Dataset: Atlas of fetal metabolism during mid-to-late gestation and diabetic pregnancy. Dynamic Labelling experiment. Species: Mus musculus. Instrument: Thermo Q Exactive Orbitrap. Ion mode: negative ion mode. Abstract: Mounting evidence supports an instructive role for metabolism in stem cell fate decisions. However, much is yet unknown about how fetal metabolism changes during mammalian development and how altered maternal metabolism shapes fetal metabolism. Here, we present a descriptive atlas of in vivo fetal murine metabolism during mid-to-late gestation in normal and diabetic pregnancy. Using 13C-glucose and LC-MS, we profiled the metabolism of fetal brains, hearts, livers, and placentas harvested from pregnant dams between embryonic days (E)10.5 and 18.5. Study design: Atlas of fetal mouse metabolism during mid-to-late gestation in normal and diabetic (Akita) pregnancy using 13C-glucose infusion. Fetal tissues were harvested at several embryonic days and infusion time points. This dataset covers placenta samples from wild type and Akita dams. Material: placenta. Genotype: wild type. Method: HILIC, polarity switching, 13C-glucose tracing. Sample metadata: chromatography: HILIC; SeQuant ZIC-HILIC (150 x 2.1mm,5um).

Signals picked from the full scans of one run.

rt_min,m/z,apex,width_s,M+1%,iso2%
26.55,316.1393,8.4e3,153,-,-
26.55,169.0523,8.3e3,60,-,-
26.61,248.9725,8.8e3,46,-,-
26.61,191.0186,6.6e3,33,-,-
26.66,212.0923,7.2e3,30,-,-
26.77,237.0760,7.9e3,89,-,-
26.77,150.0547,6.0e3,20,-,-
26.82,145.0857,6.9e3,46,-,-
26.82,159.1013,6.5e3,23,-,-
26.94,311.1129,6.9e3,23,-,-
26.94,492.9904,6.4e3,23,-,-
26.99,239.1289,6.3e3,40,-,-
27.10,158.0811,7.7e3,27,-,-
27.21,300.9097,8.6e3,206,-,-
27.21,167.0701,8.5e3,49,-,-
27.21,409.0445,7.0e3,33,-,-
27.27,167.0525,2.2e4,199,-,-
27.27,107.9328,8.6e3,26,-,-
27.27,143.9143,6.7e3,26,-,-
27.27,149.0231,6.2e3,26,-,-
27.32,490.9932,7.2e3,26,-,-
27.38,502.8460,6.7e3,23,-,-
27.38,151.0500,6.7e3,20,-,-
27.43,164.0341,7.5e3,86,-,-
27.49,214.0700,7.5e3,40,-,-
27.54,140.0339,7.7e3,40,-,-
27.54,162.8922,7.2e3,13,-,-
27.66,167.0524,2.1e4,13,-,-
27.71,240.0871,7.3e3,30,-,-
27.71,141.0656,6.8e3,17,-,-
